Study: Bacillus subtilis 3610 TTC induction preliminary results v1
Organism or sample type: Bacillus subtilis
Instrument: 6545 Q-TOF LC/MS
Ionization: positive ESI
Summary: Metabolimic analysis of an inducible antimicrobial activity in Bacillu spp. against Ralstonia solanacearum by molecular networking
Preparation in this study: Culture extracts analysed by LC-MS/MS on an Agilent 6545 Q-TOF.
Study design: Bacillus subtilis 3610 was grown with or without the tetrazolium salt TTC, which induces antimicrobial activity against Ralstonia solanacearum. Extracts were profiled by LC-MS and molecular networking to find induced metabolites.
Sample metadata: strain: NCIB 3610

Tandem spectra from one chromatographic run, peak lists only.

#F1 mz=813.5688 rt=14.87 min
<pre>
813.570  1.00
317.225  0.38
659.483  0.21
257.223  0.19
244.214  0.17
131.892  0.16
779.670  0.14
659.499  0.13
192.118  0.13
93.034  0.13
57.936  0.13
510.727  0.11
65.044  0.09
65.001  0.08
83.031  0.07
310.126  0.07
127.978  0.07
139.079  0.07
131.902  0.07
722.619  0.07
801.678  0.06
257.242  0.05
306.669  0.05
127.933  0.05
93.041  0.05
317.262  0.05
176.790  0.04
317.876  0.04
</pre>

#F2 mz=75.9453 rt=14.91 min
<pre>
61.605  1.00
71.253  0.99
57.934  0.94
68.420  0.45
72.861  0.45
68.697  0.43
57.941  0.33
70.276  0.32
70.282  0.28
68.427  0.22
72.868  0.21
57.594  0.19
68.433  0.18
</pre>

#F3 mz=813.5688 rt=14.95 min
<pre>
813.568  1.00
184.074  0.19
313.275  0.16
168.795  0.13
275.129  0.10
683.475  0.09
263.236  0.09
627.534  0.09
258.756  0.09
794.887  0.08
466.326  0.08
433.184  0.08
375.210  0.07
136.156  0.07
802.582  0.06
535.268  0.06
90.027  0.06
645.553  0.05
184.089  0.05
506.959  0.05
142.038  0.05
191.221  0.05
552.607  0.05
569.557  0.04
</pre>

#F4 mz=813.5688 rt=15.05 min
<pre>
813.570  1.00
133.100  0.30
744.658  0.21
315.087  0.14
421.270  0.11
261.232  0.10
475.002  0.09
495.437  0.09
535.268  0.08
214.934  0.07
250.019  0.07
84.028  0.07
744.693  0.06
531.481  0.06
84.034  0.05
135.992  0.05
475.019  0.04
735.011  0.04
535.289  0.04
205.910  0.04
205.900  0.04
415.723  0.04
81.972  0.03
423.268  0.03
133.125  0.03
421.290  0.03
563.579  0.03
220.181  0.03
</pre>

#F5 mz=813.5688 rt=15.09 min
<pre>
813.565  1.00
753.546  0.22
235.158  0.19
784.576  0.16
249.187  0.16
137.033  0.15
778.957  0.14
158.172  0.13
680.841  0.12
569.466  0.12
176.215  0.11
201.163  0.11
531.384  0.11
100.057  0.10
670.636  0.10
535.272  0.09
630.555  0.09
711.615  0.09
784.601  0.09
217.156  0.09
371.103  0.08
801.887  0.08
445.110  0.08
229.984  0.08
176.224  0.08
535.286  0.07
778.976  0.07
451.398  0.07
</pre>

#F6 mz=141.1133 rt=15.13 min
<pre>
121.050  1.00
85.077  0.70
141.116  0.70
132.043  0.60
</pre>

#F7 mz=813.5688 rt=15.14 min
<pre>
813.570  1.00
669.083  0.30
223.058  0.20
130.980  0.17
285.236  0.15
778.762  0.15
197.078  0.13
646.823  0.13
799.367  0.12
781.054  0.12
669.107  0.11
760.655  0.09
769.415  0.08
282.065  0.08
197.090  0.08
334.312  0.08
371.107  0.08
799.337  0.08
535.270  0.08
302.164  0.07
223.076  0.06
195.797  0.06
799.404  0.06
130.993  0.06
182.081  0.06
740.977  0.06
198.841  0.05
336.402  0.05
</pre>

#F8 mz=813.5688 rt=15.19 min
<pre>
813.567  1.00
107.086  0.16
161.967  0.14
261.120  0.10
122.083  0.08
439.785  0.08
313.276  0.06
535.267  0.06
657.335  0.06
657.352  0.05
780.598  0.05
762.706  0.05
166.174  0.05
85.945  0.05
795.636  0.04
313.803  0.04
363.310  0.04
439.802  0.03
58.055  0.03
780.614  0.03
385.301  0.03
313.296  0.03
246.175  0.02
</pre>

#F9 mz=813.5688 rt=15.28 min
<pre>
813.570  1.00
593.451  0.19
535.273  0.12
707.540  0.12
585.456  0.11
455.323  0.11
534.266  0.10
581.451  0.10
603.314  0.09
57.066  0.09
207.102  0.08
351.251  0.06
595.479  0.06
135.866  0.06
534.283  0.05
431.255  0.05
432.035  0.04
170.128  0.04
585.479  0.04
132.862  0.04
57.075  0.04
429.946  0.04
792.801  0.04
593.493  0.03
351.265  0.03
808.474  0.03
175.854  0.03
705.560  0.03
</pre>

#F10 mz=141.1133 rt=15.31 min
<pre>
141.113  1.00
121.050  0.69
</pre>

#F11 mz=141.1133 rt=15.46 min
<pre>
141.115  1.00
67.935  0.72
112.087  0.57
85.076  0.23
112.100  0.12
85.082  0.11
85.119  0.09
67.956  0.09
78.082  0.08
112.109  0.07
115.056  0.06
</pre>

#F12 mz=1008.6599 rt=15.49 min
<pre>
1008.659  1.00
922.011  0.61
890.722  0.25
813.565  0.22
923.008  0.21
685.444  0.17
709.607  0.17
141.112  0.14
914.783  0.14
926.267  0.13
603.542  0.13
711.633  0.13
912.771  0.12
338.344  0.12
837.661  0.12
891.732  0.12
919.735  0.12
323.297  0.12
922.051  0.12
899.658  0.11
904.763  0.11
747.624  0.10
877.730  0.10
868.733  0.10
652.658  0.10
710.625  0.09
629.661  0.09
691.597  0.09
</pre>

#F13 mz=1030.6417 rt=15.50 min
<pre>
1008.659  1.00
1030.647  0.92
643.145  0.38
660.222  0.38
118.124  0.32
652.683  0.31
90.006  0.23
812.836  0.21
709.607  0.20
1008.705  0.20
493.503  0.18
912.851  0.18
647.859  0.17
895.577  0.16
919.648  0.15
816.739  0.13
848.745  0.11
643.187  0.11
784.678  0.11
916.713  0.11
807.660  0.11
944.838  0.11
977.838  0.11
973.747  0.10
253.917  0.10
708.023  0.09
893.673  0.09
61.013  0.09
</pre>

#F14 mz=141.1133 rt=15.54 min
<pre>
141.113  1.00
</pre>

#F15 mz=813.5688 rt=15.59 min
<pre>
813.569  1.00
682.695  0.23
497.753  0.13
223.060  0.12
481.768  0.11
535.270  0.11
411.350  0.10
595.483  0.09
507.368  0.09
311.311  0.09
505.465  0.09
80.951  0.08
427.288  0.08
141.115  0.07
373.181  0.07
795.568  0.07
507.383  0.06
497.779  0.05
414.790  0.05
428.096  0.05
373.196  0.05
439.418  0.05
796.674  0.05
95.910  0.05
505.479  0.05
204.972  0.04
311.325  0.04
318.318  0.04
</pre>

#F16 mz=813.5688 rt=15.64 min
<pre>
813.568  1.00
149.134  0.18
535.272  0.09
123.117  0.08
795.702  0.08
652.607  0.07
248.014  0.07
736.980  0.06
788.640  0.06
235.098  0.05
534.353  0.05
686.641  0.05
91.872  0.05
238.118  0.04
591.498  0.04
498.870  0.04
652.624  0.04
498.885  0.04
795.730  0.04
680.192  0.03
535.298  0.03
171.993  0.03
123.130  0.03
391.431  0.03
601.294  0.03
149.025  0.03
534.870  0.03
248.030  0.02
</pre>

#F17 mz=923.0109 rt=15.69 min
<pre>
923.014  1.00
58.064  0.14
603.536  0.10
339.287  0.08
716.562  0.07
112.847  0.07
565.955  0.07
263.128  0.06
821.542  0.05
918.715  0.05
98.072  0.04
842.665  0.04
550.585  0.04
887.671  0.04
904.821  0.03
551.481  0.03
791.445  0.03
112.862  0.03
197.232  0.02
201.246  0.02
890.712  0.02
58.079  0.02
713.120  0.02
297.875  0.02
538.965  0.02
75.933  0.02
468.663  0.02
668.658  0.02
</pre>

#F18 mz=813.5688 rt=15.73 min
<pre>
813.565  1.00
595.473  0.09
332.188  0.09
535.277  0.08
98.070  0.06
445.383  0.05
705.524  0.05
613.469  0.05
730.089  0.04
581.108  0.04
690.533  0.04
712.626  0.04
627.558  0.04
197.081  0.03
284.351  0.03
535.426  0.03
730.550  0.03
108.988  0.02
168.058  0.02
581.140  0.02
72.915  0.02
730.116  0.02
332.222  0.02
302.259  0.02
</pre>

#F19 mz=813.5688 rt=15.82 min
<pre>
813.570  1.00
595.473  0.15
339.171  0.12
198.080  0.12
483.497  0.11
95.087  0.08
264.129  0.07
605.481  0.07
535.268  0.07
714.555  0.07
175.133  0.06
431.081  0.06
802.730  0.06
568.509  0.06
632.636  0.06
531.468  0.05
738.600  0.05
755.624  0.05
710.608  0.05
810.604  0.05
603.410  0.05
534.266  0.05
594.593  0.04
596.481  0.04
772.615  0.04
805.585  0.04
96.038  0.03
</pre>

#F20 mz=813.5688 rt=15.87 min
<pre>
813.567  1.00
535.270  0.15
684.511  0.10
163.146  0.10
444.372  0.10
782.676  0.07
778.664  0.05
559.346  0.05
273.149  0.05
674.285  0.05
215.180  0.04
463.247  0.04
810.638  0.04
624.412  0.04
197.082  0.04
674.309  0.03
782.703  0.03
625.290  0.03
323.122  0.03
339.285  0.03
251.132  0.02
559.362  0.02
535.291  0.02
507.283  0.02
786.657  0.02
674.326  0.02
808.733  0.02
</pre>

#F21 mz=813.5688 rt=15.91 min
<pre>
813.571  1.00
59.048  0.10
658.484  0.09
417.249  0.09
567.484  0.08
197.083  0.08
117.092  0.07
178.169  0.07
595.476  0.07
546.422  0.06
739.586  0.05
535.272  0.05
141.863  0.05
96.124  0.05
534.264  0.04
658.514  0.04
521.462  0.03
604.540  0.03
203.183  0.03
796.642  0.03
575.510  0.03
197.098  0.03
96.129  0.03
232.127  0.03
121.080  0.02
696.605  0.02
739.604  0.02
721.622  0.02
</pre>

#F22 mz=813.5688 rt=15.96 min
<pre>
813.570  1.00
535.274  0.14
796.838  0.10
589.421  0.07
435.366  0.07
806.084  0.06
534.243  0.06
798.573  0.04
149.099  0.04
609.529  0.04
531.479  0.04
756.626  0.04
513.476  0.03
589.453  0.03
482.469  0.03
798.598  0.03
534.266  0.02
535.308  0.02
802.767  0.02
149.110  0.02
482.481  0.02
701.644  0.02
</pre>

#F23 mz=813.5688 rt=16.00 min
<pre>
813.570  1.00
595.476  0.23
766.767  0.15
351.257  0.15
763.581  0.14
177.128  0.10
595.461  0.10
593.463  0.08
277.218  0.08
762.821  0.08
753.600  0.07
773.633  0.07
687.195  0.07
726.586  0.06
665.515  0.06
595.506  0.06
616.540  0.06
374.242  0.06
599.505  0.06
243.212  0.06
197.080  0.06
634.647  0.06
706.584  0.05
179.179  0.05
608.561  0.05
808.695  0.05
551.386  0.05
810.460  0.05
</pre>

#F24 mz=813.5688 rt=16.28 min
<pre>
813.570  1.00
595.474  0.41
261.220  0.09
778.319  0.09
198.082  0.07
595.504  0.07
197.080  0.07
488.452  0.07
596.474  0.06
597.483  0.05
595.522  0.05
287.163  0.05
67.056  0.04
317.244  0.04
595.617  0.03
445.340  0.03
521.435  0.03
440.288  0.03
354.253  0.03
131.083  0.03
809.155  0.03
163.146  0.03
503.437  0.03
513.468  0.03
721.544  0.03
513.394  0.02
233.112  0.02
573.489  0.02
</pre>

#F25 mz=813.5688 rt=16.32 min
<pre>
813.569  1.00
595.473  0.34
149.131  0.13
261.222  0.08
535.275  0.08
534.262  0.06
259.207  0.06
539.414  0.06
593.464  0.05
201.160  0.05
791.620  0.04
134.110  0.04
123.117  0.03
809.713  0.03
356.238  0.03
802.658  0.03
795.569  0.03
238.098  0.03
235.094  0.03
595.510  0.03
595.531  0.03
243.214  0.03
788.559  0.03
651.503  0.03
795.588  0.03
468.324  0.02
535.310  0.02
718.611  0.02
</pre>

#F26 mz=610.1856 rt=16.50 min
<pre>
355.070  1.00
177.054  0.41
221.084  0.40
610.185  0.37
355.089  0.23
281.051  0.20
415.035  0.13
577.131  0.12
489.055  0.12
149.045  0.11
73.047  0.10
520.434  0.10
233.118  0.08
149.057  0.07
355.119  0.06
285.015  0.05
283.262  0.05
371.097  0.04
221.110  0.04
281.062  0.04
400.987  0.04
568.417  0.03
177.087  0.03
355.156  0.03
57.070  0.03
205.122  0.03
488.885  0.02
268.977  0.02
</pre>

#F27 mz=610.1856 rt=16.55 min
<pre>
355.071  1.00
610.185  0.33
221.085  0.20
281.051  0.18
149.046  0.08
355.108  0.08
415.037  0.08
73.047  0.06
371.102  0.06
577.124  0.05
489.060  0.05
355.124  0.05
285.010  0.04
356.073  0.03
299.056  0.03
446.121  0.02
295.105  0.02
355.141  0.02
355.157  0.02
</pre>

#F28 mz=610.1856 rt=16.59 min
<pre>
355.071  1.00
610.186  0.30
221.085  0.25
73.047  0.14
281.051  0.13
355.089  0.13
355.105  0.09
149.044  0.07
577.128  0.07
221.100  0.05
415.038  0.05
489.052  0.05
355.122  0.05
371.101  0.05
285.009  0.03
91.057  0.03
356.068  0.03
400.985  0.03
239.092  0.03
221.112  0.02
355.171  0.02
355.155  0.02
</pre>

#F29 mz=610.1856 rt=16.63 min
<pre>
355.070  1.00
610.185  0.49
221.085  0.20
281.051  0.15
415.037  0.08
520.435  0.06
73.047  0.06
355.122  0.05
577.127  0.05
149.046  0.04
489.054  0.04
521.439  0.04
400.985  0.04
221.097  0.04
338.343  0.04
299.063  0.03
285.011  0.03
371.102  0.03
221.115  0.03
356.070  0.03
595.471  0.02
</pre>

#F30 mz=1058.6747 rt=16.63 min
<pre>
355.071  1.00
1058.674  1.00
610.187  0.46
221.084  0.27
371.100  0.21
281.051  0.18
445.122  0.11
355.107  0.10
577.125  0.09
373.103  0.09
489.057  0.09
356.069  0.08
415.039  0.08
447.120  0.07
519.134  0.07
285.009  0.07
446.115  0.06
73.047  0.06
430.088  0.05
149.045  0.05
62.012  0.05
507.513  0.04
610.232  0.04
504.108  0.04
431.087  0.04
374.099  0.04
877.635  0.04
297.086  0.04
</pre>
